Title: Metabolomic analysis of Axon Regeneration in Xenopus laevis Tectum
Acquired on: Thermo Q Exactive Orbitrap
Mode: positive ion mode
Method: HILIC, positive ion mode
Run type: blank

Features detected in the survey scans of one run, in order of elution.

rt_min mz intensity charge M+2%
3.51 198.0969 1.5e5 - -
3.51 566.3427 1.4e5 - -
3.51 124.0867 1.3e5 - -
3.51 564.3562 9.9e4 - -
3.51 327.2990 9.8e4 - -
3.51 152.1176 7.9e4 - -
3.51 361.1446 7.9e4 - -
3.51 345.2296 7.6e4 - -
3.51 796.5374 7.5e4 - -
3.51 236.1482 6.9e4 - -
3.51 194.1360 5.9e4 - -
3.51 285.2088 5.9e4 - -
3.51 304.2468 5.8e4 - -
3.51 161.1066 5.5e4 - -
3.53 129.1382 9.0e4 - -
3.53 128.1430 7.1e4 - -
3.53 83.0468 4.9e4 - -
3.55 282.3141 3.2e5 - -
3.55 320.2877 2.5e5 - -
3.55 296.2933 1.8e5 - -
3.55 263.0876 1.8e5 - -
3.55 79.9900 1.5e5 - -
3.55 318.2776 1.3e5 - -
3.55 520.3304 1.3e5 - -
3.55 261.1296 1.1e5 - -
3.55 314.3231 1.1e5 - -
3.55 212.1999 9.6e4 - -
3.55 226.1275 9.4e4 - -
3.55 313.1969 8.8e4 - -
3.55 190.1066 8.4e4 - -
3.55 610.3688 8.3e4 - -
3.55 363.2753 8.2e4 - -
3.55 286.2725 7.9e4 - -
3.55 108.0572 7.2e4 - -
3.55 372.2574 6.8e4 - -
3.55 317.3229 6.7e4 - -
3.55 338.2519 6.4e4 - -
3.55 200.1636 6.2e4 - -
3.55 385.3768 5.9e4 - -
3.55 268.2615 5.7e4 - -
3.55 238.1638 5.6e4 - -
3.55 264.1944 5.5e4 - -
3.55 301.2909 5.2e4 - -
3.55 170.1532 4.7e4 - -
3.55 434.2647 4.7e4 - -
3.56 360.3606 4.8e5 1 -
3.56 308.2417 4.6e5 1 -
3.56 114.1275 4.2e5 1 -
3.56 296.2418 4.1e5 - -
3.56 127.1226 3.9e5 1 -
3.56 388.2522 3.8e5 - -
3.56 132.1015 3.8e5 - -
3.56 284.2054 3.5e5 - -
3.56 101.1074 3.5e5 - -
3.56 576.4080 2.7e5 - -
3.56 312.2153 2.6e5 - -
3.56 153.1380 2.5e5 - -
3.56 233.2002 2.0e5 - -
3.56 336.2727 2.0e5 - -
3.56 210.1592 2.0e5 - -
3.56 328.2313 2.0e5 - -
3.56 476.3043 1.7e5 - -
3.56 144.1377 1.7e5 - -
3.56 167.1536 1.6e5 - -
3.56 312.2881 1.6e5 - -
3.56 166.1220 1.6e5 - -
3.56 368.4232 1.4e5 - -
3.56 353.1436 1.3e5 - -
3.56 164.0911 1.3e5 - -
3.56 191.1534 1.2e5 - -
3.56 294.2261 1.2e5 - -
3.56 183.1615 1.2e5 - -
3.56 357.3457 1.1e5 - -
3.56 428.3351 9.9e4 - -
3.56 126.1274 9.4e4 - -
3.56 225.1587 9.2e4 - -
3.56 180.1739 9.1e4 - -
3.56 252.0184 8.6e4 - -
3.56 163.1222 8.3e4 - -
3.56 157.1693 8.1e4 - -
3.56 752.5120 7.6e4 - -
3.56 240.2292 7.1e4 - -
3.56 665.4633 6.9e4 - -
3.56 284.3403 6.8e4 - -
3.56 350.2883 6.6e4 - -
3.56 174.1845 6.3e4 - -
3.56 183.1485 6.2e4 - -
3.56 301.2037 5.5e4 - -
3.56 197.1277 5.5e4 - -
3.56 111.0552 5.4e4 - -
3.56 709.4889 5.3e4 - -
3.56 162.1270 4.9e4 - -
3.56 433.2816 4.7e4 - -
3.56 166.1331 4.5e4 - -
3.58 171.1484 1.3e5 - -
3.58 192.1222 7.3e4 - -
3.61 205.1427 7.1e4 - -
3.61 81.0472 6.5e4 - -
3.64 302.2806 7.3e4 - -
3.66 103.0947 2.5e5 - -
3.66 105.1103 2.4e5 - -
3.66 126.1103 1.7e5 - -
3.66 124.1118 1.7e5 - -
3.66 282.3143 1.4e5 - -
3.66 284.3227 1.1e5 - -
3.66 101.1091 1.0e5 - -
3.66 335.2443 1.0e5 - -
3.66 113.0708 9.3e4 - -
3.66 172.1688 8.8e4 - -
3.66 577.4112 6.7e4 - -
3.66 252.1874 6.4e4 - -
3.66 179.1171 6.0e4 - -
3.66 108.0570 5.6e4 - -
3.66 102.1188 4.9e4 - -
3.66 194.1167 4.6e4 - -
3.68 240.2310 1.0e5 - -
3.68 134.0726 5.2e4 - -
3.68 337.2414 4.3e4 - -
3.71 328.1408 5.0e4 - -
3.72 74.0979 1.6e5 - -
3.72 110.0599 7.3e4 - -
3.78 112.1120 4.3e4 - -
3.79 136.0501 3.5e5 - -
3.80 98.0965 1.5e5 - -
3.80 343.2939 1.4e5 - -
3.80 142.1221 5.8e4 - -
3.80 166.0856 5.5e4 - -
3.84 201.1589 5.3e4 - -
3.84 88.0872 5.1e4 - -
3.85 108.0682 1.0e5 - -
3.85 76.0761 5.8e4 - -
3.87 100.0394 2.3e5 - -
3.87 96.0575 1.0e5 - -
3.88 159.1122 2.0e5 - -
3.88 315.2628 1.5e5 - -
3.88 158.1170 1.5e5 - -
3.88 127.0863 1.2e5 - -
3.88 184.1437 1.2e5 - -
3.88 159.1566 1.1e5 - -
3.88 345.3096 1.1e5 - -
3.88 119.1194 1.1e5 - -
3.88 144.1126 7.6e4 - -
3.88 120.1269 7.1e4 - -
3.88 154.0858 6.2e4 - -
3.88 172.1325 5.7e4 - -
3.88 140.0813 5.6e4 - -
3.88 174.1482 5.3e4 - -
3.88 183.1314 4.7e4 - -
3.88 126.0910 4.7e4 - -
3.88 141.1129 4.3e4 - -
3.92 96.0558 3.3e5 - -
3.92 120.0554 2.9e5 - -
3.92 81.0466 8.0e4 - -
3.93 79.0295 1.6e5 - -
3.95 128.0815 4.3e4 - -
3.97 352.1809 4.6e5 - -
3.97 182.1281 3.3e5 - -
3.97 109.0760 2.4e5 - -
3.97 87.0556 2.4e5 - -
3.97 202.1794 2.3e5 - -
3.97 99.0918 2.2e5 - -
3.97 130.1223 2.1e5 - -
3.97 312.2155 1.9e5 - -
3.97 317.2785 1.3e5 - -
3.97 166.1221 1.2e5 - -
3.97 396.2069 1.2e5 - -
3.97 94.0527 1.1e5 - -
3.97 73.0765 1.0e5 - -
3.97 182.0805 8.8e4 - -
3.97 153.1017 8.4e4 - -
3.97 128.1179 8.1e4 - -
3.97 177.1379 6.8e4 - -
3.97 130.1052 6.5e4 - -
3.97 227.1875 6.0e4 - -
3.97 108.0571 5.0e4 - -
3.97 241.1828 4.6e4 - -
3.97 87.1000 4.5e4 - -
3.99 170.1281 2.1e5 - -
3.99 178.1220 1.3e5 - -
3.99 114.1042 1.2e5 - -
3.99 214.1486 9.1e4 - -
3.99 342.2107 8.1e4 - -
3.99 197.1641 7.9e4 - -
3.99 165.1381 7.1e4 - -
3.99 180.1084 5.9e4 - -
3.99 142.1051 5.8e4 - -
3.99 142.0180 5.6e4 - -
3.99 152.0700 4.7e4 - -
3.99 172.1689 4.4e4 - -
3.99 266.1951 4.4e4 - -
4.01 210.1275 8.5e4 - -
4.02 108.0574 6.2e4 - -
4.02 282.3144 4.6e4 - -
4.04 212.1515 3.1e5 1 -
4.04 160.1326 3.0e5 - -
4.04 146.1170 2.3e5 - -
4.04 305.3019 1.4e5 - -
4.04 176.1387 1.4e5 - -
4.04 115.0865 1.4e5 - -
4.04 218.1854 9.7e4 - -
